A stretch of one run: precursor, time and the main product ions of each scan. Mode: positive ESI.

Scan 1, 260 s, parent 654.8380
<pre>
70.0675 (21.5)
114.0915 (25.2)
171.1507 (21.4)
213.1591 (56.0)
234.1341 (25.9)
241.1551 (23.4)
244.1286 (20.1)
426.2230 (19.6)
474.7418 (100.0)
475.2430 (61.6)
</pre>

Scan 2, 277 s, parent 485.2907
<pre>
158.0804 (18.6)
227.1414 (13.0)
319.2420 (14.2)
320.2482 (11.5)
337.2525 (59.0)
338.2557 (22.5)
412.2852 (100.0)
413.2831 (39.0)
430.2971 (19.1)
470.2929 (18.4)
</pre>

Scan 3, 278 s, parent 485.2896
<pre>
158.0804 (15.9)
209.1335 (14.6)
227.1790 (10.9)
319.2423 (15.1)
337.2525 (52.3)
338.2575 (20.2)
412.2848 (100.0)
413.2852 (30.8)
430.2924 (9.3)
470.2899 (12.3)
</pre>

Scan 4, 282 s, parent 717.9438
<pre>
319.2428 (10.9)
337.2509 (23.2)
412.2836 (88.0)
413.2868 (24.5)
430.2949 (37.2)
431.2987 (7.5)
448.3070 (8.7)
485.2883 (7.6)
504.2623 (100.0)
505.2672 (30.7)
</pre>

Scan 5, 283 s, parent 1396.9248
<pre>
412.2839 (30.8)
413.2868 (7.9)
430.2945 (49.6)
431.2979 (14.3)
448.3052 (35.0)
449.3084 (9.2)
466.3157 (100.0)
467.3187 (27.0)
931.6234 (30.3)
932.6268 (18.7)
</pre>

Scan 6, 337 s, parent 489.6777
<pre>
268.0949 (36.3)
305.0826 (12.6)
314.0871 (26.0)
319.0964 (38.6)
328.1016 (34.5)
333.1120 (100.0)
334.1148 (11.4)
342.1171 (85.7)
343.1210 (9.7)
489.6787 (17.0)
</pre>

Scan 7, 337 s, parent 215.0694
<pre>
70.9593 (29.8)
77.0398 (32.2)
90.9041 (54.8)
98.9774 (44.2)
131.9493 (26.4)
133.9320 (64.9)
142.9531 (46.6)
156.8898 (24.0)
184.1106 (100.0)
212.1067 (77.9)
</pre>

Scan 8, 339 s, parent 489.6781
<pre>
268.0954 (23.6)
305.0802 (14.2)
314.0849 (18.2)
319.0962 (32.7)
328.1011 (28.7)
333.1111 (100.0)
334.1147 (10.7)
342.1168 (60.1)
343.1203 (10.5)
489.6776 (10.6)
</pre>

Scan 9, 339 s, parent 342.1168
<pre>
184.1120 (7.0)
240.2283 (7.3)
268.0950 (100.0)
269.1016 (14.7)
296.0338 (6.4)
298.0518 (6.0)
313.1277 (8.0)
326.0394 (5.9)
328.0363 (6.7)
340.3562 (15.0)
</pre>

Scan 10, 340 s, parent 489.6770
<pre>
268.0953 (26.2)
305.0809 (12.8)
314.0853 (12.0)
319.0963 (37.1)
328.1020 (25.6)
333.1116 (100.0)
334.1139 (9.8)
342.1168 (55.7)
343.1234 (5.0)
489.6779 (13.5)
</pre>

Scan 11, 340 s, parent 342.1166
<pre>
123.0428 (7.0)
181.0486 (5.7)
184.1110 (10.6)
186.2208 (10.6)
212.1085 (8.9)
268.0952 (100.0)
269.0981 (11.3)
271.0131 (6.4)
314.0531 (8.4)
340.3561 (22.9)
</pre>

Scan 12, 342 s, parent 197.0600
<pre>
98.9755 (13.0)
114.9481 (19.6)
126.9659 (26.9)
132.9603 (15.8)
142.9537 (10.9)
152.0356 (12.1)
168.0666 (15.8)
169.0749 (100.0)
170.0770 (16.0)
179.0602 (30.6)
</pre>

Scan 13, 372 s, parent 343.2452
<pre>
85.1058 (5.7)
118.9268 (7.9)
144.0636 (5.1)
152.0724 (5.4)
157.1599 (7.0)
183.1239 (4.9)
199.0730 (8.2)
240.2293 (10.5)
248.0283 (5.2)
343.2452 (100.0)
</pre>

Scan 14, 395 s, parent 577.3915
<pre>
83.0860 (2.0)
259.1744 (1.8)
299.0619 (2.1)
301.9768 (2.1)
312.8353 (1.8)
421.2049 (2.4)
524.8995 (1.8)
525.8961 (3.4)
557.1196 (2.1)
577.3925 (100.0)
</pre>

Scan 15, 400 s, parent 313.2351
<pre>
67.0537 (6.2)
95.0838 (5.7)
98.9789 (6.2)
125.0611 (6.0)
136.0771 (6.2)
141.0395 (5.4)
180.9090 (5.5)
210.0833 (7.6)
268.1005 (8.4)
313.2350 (100.0)
</pre>

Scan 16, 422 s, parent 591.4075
<pre>
115.0770 (6.7)
158.0038 (7.2)
169.0468 (6.7)
197.0725 (7.1)
251.0921 (7.3)
295.1460 (7.3)
365.1567 (6.9)
493.7574 (7.5)
589.4428 (12.2)
591.4078 (100.0)
</pre>

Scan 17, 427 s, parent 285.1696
<pre>
59.0352 (6.7)
75.0263 (10.0)
104.9812 (14.0)
118.9983 (21.3)
121.0131 (100.0)
122.0133 (14.9)
137.0076 (57.8)
153.0037 (9.5)
186.0537 (6.0)
203.0937 (10.0)
</pre>

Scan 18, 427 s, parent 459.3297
<pre>
147.1104 (4.3)
171.1017 (4.2)
204.9355 (4.4)
220.9869 (5.2)
270.9795 (4.5)
334.1889 (4.2)
359.1373 (11.7)
372.2849 (4.3)
399.2414 (4.8)
459.3281 (100.0)
</pre>

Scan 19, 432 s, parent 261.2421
<pre>
98.1041 (9.6)
98.9747 (17.1)
116.9879 (16.2)
121.0640 (8.6)
133.0527 (7.6)
140.0037 (7.4)
146.0614 (22.3)
175.0629 (100.0)
176.0609 (14.2)
188.0664 (16.6)
</pre>

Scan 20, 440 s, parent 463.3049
<pre>
86.0975 (3.9)
96.0579 (2.7)
146.1021 (2.8)
156.0739 (4.9)
157.1007 (4.5)
186.0847 (2.8)
198.0148 (3.7)
377.1937 (3.8)
426.3129 (2.8)
463.3022 (100.0)
</pre>

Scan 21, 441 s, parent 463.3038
<pre>
111.0428 (3.8)
149.0243 (3.2)
184.8861 (3.0)
202.8833 (2.5)
203.0669 (2.5)
319.1793 (2.5)
319.2387 (3.2)
321.1994 (2.8)
367.2147 (2.6)
463.3034 (100.0)
</pre>

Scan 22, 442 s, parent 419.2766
<pre>
130.0571 (4.0)
136.0880 (3.7)
162.9476 (4.0)
205.0144 (4.1)
210.0788 (19.2)
215.1175 (3.8)
257.0646 (3.7)
315.1227 (3.8)
321.2139 (8.9)
419.2778 (100.0)
</pre>

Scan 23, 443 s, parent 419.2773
<pre>
163.0178 (8.0)
203.0445 (7.2)
210.0794 (9.1)
253.0168 (7.4)
283.2646 (7.6)
318.1141 (7.7)
321.2086 (16.9)
343.0850 (7.3)
417.3014 (9.4)
419.2767 (100.0)
</pre>

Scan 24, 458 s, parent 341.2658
<pre>
85.0810 (7.2)
129.0769 (10.0)
149.0899 (6.2)
153.0704 (6.0)
158.0891 (6.4)
163.0755 (8.3)
180.9598 (6.4)
219.0798 (6.4)
281.2906 (11.3)
341.2648 (100.0)
</pre>

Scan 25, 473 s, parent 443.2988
<pre>
97.1023 (5.3)
184.0802 (5.0)
242.8441 (5.6)
247.0054 (5.0)
268.0925 (5.2)
301.1265 (5.0)
311.3008 (11.8)
317.3286 (5.8)
364.1953 (5.1)
443.2982 (100.0)
</pre>

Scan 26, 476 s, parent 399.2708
<pre>
101.0620 (5.2)
117.9606 (9.3)
185.0768 (5.0)
224.0918 (4.8)
242.0916 (5.0)
295.9932 (6.0)
321.2075 (8.2)
357.1521 (7.6)
379.3103 (5.2)
399.2726 (100.0)
</pre>

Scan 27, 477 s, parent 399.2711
<pre>
69.0717 (4.3)
85.0654 (6.1)
86.1006 (4.6)
115.9642 (5.0)
154.9865 (4.5)
187.1063 (3.5)
265.2205 (3.4)
283.2606 (5.9)
285.1094 (3.5)
399.2715 (100.0)
</pre>

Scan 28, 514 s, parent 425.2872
<pre>
149.0263 (9.1)
175.1515 (5.8)
189.0096 (5.8)
203.0446 (6.0)
211.1484 (5.9)
301.1471 (5.9)
311.1473 (10.2)
345.2359 (9.6)
423.7751 (6.6)
425.2886 (100.0)
</pre>

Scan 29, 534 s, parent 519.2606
<pre>
147.1200 (4.8)
237.1064 (4.6)
326.9554 (4.7)
359.1707 (4.6)
405.2393 (4.6)
457.5335 (5.3)
517.3253 (5.8)
517.3575 (5.2)
517.3873 (6.7)
519.2612 (100.0)
</pre>

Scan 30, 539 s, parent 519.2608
<pre>
71.0507 (4.5)
125.0610 (3.0)
165.1656 (2.9)
184.8903 (2.7)
240.9731 (2.7)
255.1244 (3.1)
293.1693 (2.9)
303.1565 (2.9)
363.1752 (2.8)
519.2613 (100.0)
</pre>

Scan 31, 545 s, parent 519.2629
<pre>
111.0858 (5.3)
155.1102 (3.5)
190.1223 (3.4)
249.2245 (3.3)
287.1200 (3.7)
362.1848 (4.3)
364.1748 (5.4)
419.2564 (3.5)
469.2563 (3.3)
519.2609 (100.0)
</pre>

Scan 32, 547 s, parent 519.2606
<pre>
157.0867 (3.5)
159.0662 (4.3)
183.1051 (3.2)
211.1275 (3.0)
232.9637 (3.7)
234.0559 (4.4)
253.1395 (3.3)
341.2271 (3.9)
364.1690 (5.2)
519.2612 (100.0)
</pre>

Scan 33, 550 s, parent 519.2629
<pre>
60.0545 (3.0)
210.0797 (3.2)
212.1535 (2.7)
245.1409 (2.8)
270.3139 (2.7)
363.1452 (4.0)
364.1799 (3.4)
381.1923 (2.6)
420.2402 (4.1)
519.2621 (100.0)
</pre>

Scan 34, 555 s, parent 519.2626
<pre>
137.0584 (2.7)
153.9768 (3.7)
159.0663 (3.2)
210.0798 (5.8)
325.1808 (2.5)
363.1763 (3.8)
427.3222 (3.9)
517.3865 (4.0)
517.4221 (3.5)
519.2604 (100.0)
</pre>

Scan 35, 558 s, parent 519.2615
<pre>
109.1054 (4.0)
182.1880 (2.7)
197.0768 (8.0)
213.0834 (2.8)
252.1437 (3.4)
260.1636 (3.0)
382.3029 (3.2)
460.8605 (3.3)
463.2990 (8.6)
519.2619 (100.0)
</pre>

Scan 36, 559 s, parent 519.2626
<pre>
157.0810 (2.4)
207.1001 (2.3)
220.0779 (2.6)
232.0622 (3.5)
324.8436 (2.5)
381.2966 (5.1)
479.2698 (6.3)
480.2821 (2.7)
490.4849 (2.6)
519.2614 (100.0)
</pre>

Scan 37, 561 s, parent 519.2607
<pre>
113.0624 (2.3)
157.0849 (2.7)
203.1365 (2.4)
269.1350 (2.4)
293.1967 (3.5)
308.1230 (2.4)
327.1291 (2.3)
480.2743 (2.3)
483.4085 (2.5)
519.2628 (100.0)
</pre>

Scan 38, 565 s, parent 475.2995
<pre>
251.0444 (72.9)
252.0498 (18.9)
253.8665 (7.4)
307.1099 (100.0)
308.1104 (15.1)
353.1127 (7.8)
363.1716 (49.9)
364.1776 (14.9)
419.2315 (12.7)
459.0604 (7.6)
</pre>

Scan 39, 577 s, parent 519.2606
<pre>
95.0852 (2.0)
101.0604 (1.3)
157.0850 (1.4)
260.1563 (1.8)
307.1089 (2.7)
364.1786 (2.1)
365.1776 (1.5)
429.7392 (1.4)
517.4172 (1.3)
519.2606 (100.0)
</pre>

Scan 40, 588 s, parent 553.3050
<pre>
236.1293 (7.0)
307.1078 (4.7)
363.1715 (9.0)
364.1785 (3.2)
391.2819 (7.3)
419.2345 (5.5)
550.6294 (6.1)
551.3928 (3.7)
551.6326 (55.8)
553.3043 (100.0)
</pre>

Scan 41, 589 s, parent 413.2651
<pre>
137.0684 (9.8)
144.9912 (7.4)
209.0805 (5.8)
251.1210 (7.8)
301.1422 (25.2)
302.1395 (8.0)
303.1482 (5.6)
307.1608 (5.8)
411.3376 (8.0)
413.2686 (100.0)
</pre>

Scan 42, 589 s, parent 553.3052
<pre>
251.0446 (3.1)
307.1143 (4.1)
363.1725 (6.2)
381.1860 (3.1)
391.2799 (14.9)
392.2882 (5.0)
419.2395 (4.7)
550.6259 (6.6)
551.6309 (33.6)
553.3051 (100.0)
</pre>

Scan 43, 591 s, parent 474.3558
<pre>
251.0461 (100.0)
307.1084 (95.8)
308.1100 (13.3)
361.1905 (19.0)
362.2276 (15.2)
363.1712 (83.2)
364.1736 (29.1)
419.2390 (16.5)
472.3449 (11.2)
474.3528 (81.4)
</pre>

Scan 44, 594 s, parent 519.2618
<pre>
143.0132 (1.7)
201.0745 (2.1)
207.0298 (1.8)
232.0542 (1.8)
301.1290 (2.4)
308.1125 (2.9)
363.1750 (3.1)
420.3172 (1.8)
481.2811 (2.1)
519.2615 (100.0)
</pre>

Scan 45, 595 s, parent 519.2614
<pre>
123.1162 (1.9)
133.0854 (2.2)
307.1070 (3.4)
364.1781 (6.4)
365.1824 (1.9)
403.2341 (2.0)
481.2893 (2.7)
517.3732 (2.7)
517.4142 (2.7)
519.2607 (100.0)
</pre>

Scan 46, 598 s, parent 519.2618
<pre>
97.0649 (2.3)
181.0824 (3.0)
183.0761 (3.7)
235.0543 (3.0)
347.1792 (3.6)
363.1720 (2.7)
420.2406 (2.6)
479.2685 (2.3)
517.3710 (3.6)
519.2596 (100.0)
</pre>

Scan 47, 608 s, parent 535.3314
<pre>
251.0478 (17.1)
307.1093 (44.6)
308.1127 (10.5)
363.1713 (100.0)
364.1758 (18.3)
419.2348 (25.9)
420.2376 (7.9)
475.2979 (7.7)
497.2795 (49.7)
498.2834 (9.0)
</pre>

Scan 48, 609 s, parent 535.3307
<pre>
251.0462 (23.4)
307.1096 (45.2)
308.1141 (10.4)
363.1718 (100.0)
364.1762 (29.1)
419.2332 (37.7)
420.2372 (14.1)
441.2173 (5.9)
475.2996 (5.5)
497.2791 (40.7)
</pre>

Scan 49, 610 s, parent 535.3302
<pre>
251.0473 (18.7)
282.2778 (12.1)
307.1096 (44.1)
308.1126 (8.0)
363.1714 (100.0)
364.1750 (25.1)
419.2334 (28.9)
420.2374 (9.6)
475.2953 (6.8)
497.2790 (50.5)
</pre>

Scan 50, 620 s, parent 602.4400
<pre>
150.1414 (6.2)
181.0850 (8.4)
488.3042 (10.7)
490.3180 (11.8)
525.8965 (15.3)
526.9020 (9.7)
544.9078 (6.7)
561.9151 (7.0)
600.4238 (16.1)
602.4417 (100.0)
</pre>

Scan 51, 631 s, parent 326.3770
<pre>
98.9868 (7.9)
109.0994 (5.5)
165.0826 (4.8)
184.2035 (7.2)
186.2207 (42.0)
202.0875 (5.3)
223.9772 (6.7)
255.1245 (5.5)
264.9974 (5.4)
326.3796 (100.0)
</pre>

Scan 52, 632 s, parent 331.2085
<pre>
69.0704 (7.8)
81.0723 (9.4)
91.0563 (6.1)
121.0880 (6.8)
240.2730 (7.5)
273.1710 (7.1)
329.3892 (9.1)
331.2094 (100.0)
</pre>

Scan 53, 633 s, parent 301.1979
<pre>
131.0845 (6.2)
226.0807 (7.2)
256.1316 (5.6)
301.1982 (100.0)
</pre>

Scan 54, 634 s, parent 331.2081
<pre>
95.0870 (5.6)
126.0633 (6.3)
139.0720 (6.2)
139.1147 (5.6)
141.0659 (6.3)
199.0620 (5.5)
229.1065 (8.0)
329.2421 (6.3)
331.2094 (100.0)
</pre>

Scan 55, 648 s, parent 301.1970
<pre>
133.0636 (6.2)
254.2052 (4.9)
255.1400 (4.9)
301.1974 (100.0)
</pre>

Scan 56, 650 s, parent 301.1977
<pre>
67.0574 (6.6)
117.0694 (12.7)
177.1263 (4.4)
301.1991 (100.0)
</pre>

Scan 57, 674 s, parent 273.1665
<pre>
133.1017 (4.8)
137.1384 (7.1)
143.1111 (10.3)
146.0566 (8.1)
156.1728 (5.0)
175.0605 (11.8)
227.1827 (6.0)
232.0628 (9.0)
233.0645 (9.6)
273.1666 (100.0)
</pre>

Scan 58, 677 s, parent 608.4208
<pre>
355.9395 (3.8)
525.8987 (22.7)
526.8942 (12.8)
529.8875 (6.8)
543.9125 (5.9)
544.9071 (4.4)
545.9030 (4.9)
561.9185 (4.5)
562.9247 (4.1)
608.4201 (100.0)
</pre>

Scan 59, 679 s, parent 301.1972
<pre>
212.2315 (5.7)
216.1251 (4.5)
224.2449 (4.6)
254.1499 (6.2)
301.1969 (100.0)
</pre>

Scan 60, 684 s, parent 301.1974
<pre>
66.0340 (5.9)
118.0734 (5.0)
123.1162 (6.2)
241.1194 (4.8)
255.1572 (9.4)
301.1977 (100.0)
</pre>

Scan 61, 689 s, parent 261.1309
<pre>
146.0645 (26.2)
175.0619 (100.0)
176.0697 (32.1)
188.0736 (17.4)
261.1294 (61.1)
</pre>

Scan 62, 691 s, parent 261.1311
<pre>
101.0238 (17.7)
106.0635 (16.7)
144.0998 (18.0)
175.0623 (100.0)
176.0736 (20.4)
177.0735 (17.7)
188.0715 (25.5)
189.0731 (12.9)
261.1332 (50.0)
</pre>

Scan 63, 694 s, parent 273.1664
<pre>
95.0851 (5.5)
150.0389 (6.0)
160.0704 (7.3)
161.0960 (6.5)
232.0592 (9.9)
273.1660 (100.0)
</pre>

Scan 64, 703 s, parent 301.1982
<pre>
159.1185 (5.4)
173.0788 (5.3)
190.0836 (8.8)
255.1558 (10.1)
256.2126 (5.5)
301.1997 (100.0)
</pre>

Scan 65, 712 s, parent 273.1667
<pre>
148.0884 (10.1)
232.0610 (12.2)
273.1666 (100.0)
</pre>

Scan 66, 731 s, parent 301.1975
<pre>
117.0689 (14.4)
160.1138 (5.2)
167.0074 (5.2)
239.2766 (4.8)
240.2250 (7.5)
255.1663 (8.8)
256.0727 (4.4)
301.1957 (100.0)
</pre>

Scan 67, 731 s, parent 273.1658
<pre>
119.0641 (6.8)
144.9932 (10.1)
148.0893 (6.1)
157.0825 (5.9)
163.1119 (5.6)
163.1342 (5.6)
164.1048 (6.4)
232.0642 (15.3)
273.1647 (100.0)
</pre>

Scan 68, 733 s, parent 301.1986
<pre>
86.1063 (5.1)
89.0590 (4.3)
159.1188 (6.8)
255.1598 (4.9)
273.1191 (5.8)
298.1943 (4.8)
301.1983 (100.0)
</pre>

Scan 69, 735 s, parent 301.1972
<pre>
120.0885 (5.4)
145.1028 (5.7)
211.0953 (6.3)
217.1030 (6.3)
240.2357 (6.4)
255.1489 (8.1)
301.1958 (100.0)
</pre>

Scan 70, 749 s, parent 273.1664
<pre>
144.9913 (3.4)
148.0920 (5.0)
160.0848 (7.5)
171.9682 (3.8)
190.9721 (4.1)
196.0949 (3.4)
197.1192 (3.6)
232.0617 (41.8)
273.1652 (100.0)
</pre>

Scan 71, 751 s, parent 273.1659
<pre>
104.9925 (7.0)
144.9931 (13.1)
149.0723 (5.7)
172.0340 (6.1)
215.0457 (6.4)
217.1074 (9.3)
232.0609 (70.0)
233.0670 (12.1)
234.0598 (6.4)
273.1663 (100.0)
</pre>

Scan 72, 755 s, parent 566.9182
<pre>
232.0595 (15.2)
254.0416 (34.3)
258.8977 (26.0)
300.9105 (57.4)
313.9192 (21.2)
355.9297 (21.6)
525.8975 (23.2)
529.8852 (100.0)
530.8865 (35.7)
547.8914 (25.9)
</pre>

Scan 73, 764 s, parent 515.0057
<pre>
104.9918 (60.8)
186.9938 (100.0)
187.9973 (4.6)
268.9968 (51.6)
269.9996 (3.3)
</pre>

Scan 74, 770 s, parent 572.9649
<pre>
104.9923 (43.7)
164.0301 (21.3)
167.0068 (11.1)
176.0630 (11.9)
186.9946 (100.0)
202.9678 (7.3)
244.9529 (73.4)
246.9509 (25.4)
268.9977 (45.2)
331.0106 (6.7)
</pre>

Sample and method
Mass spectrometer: impact
Medium: LB
Setting: static 24-well plate, 37 C
Run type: medium control
Time: 72 h
Title: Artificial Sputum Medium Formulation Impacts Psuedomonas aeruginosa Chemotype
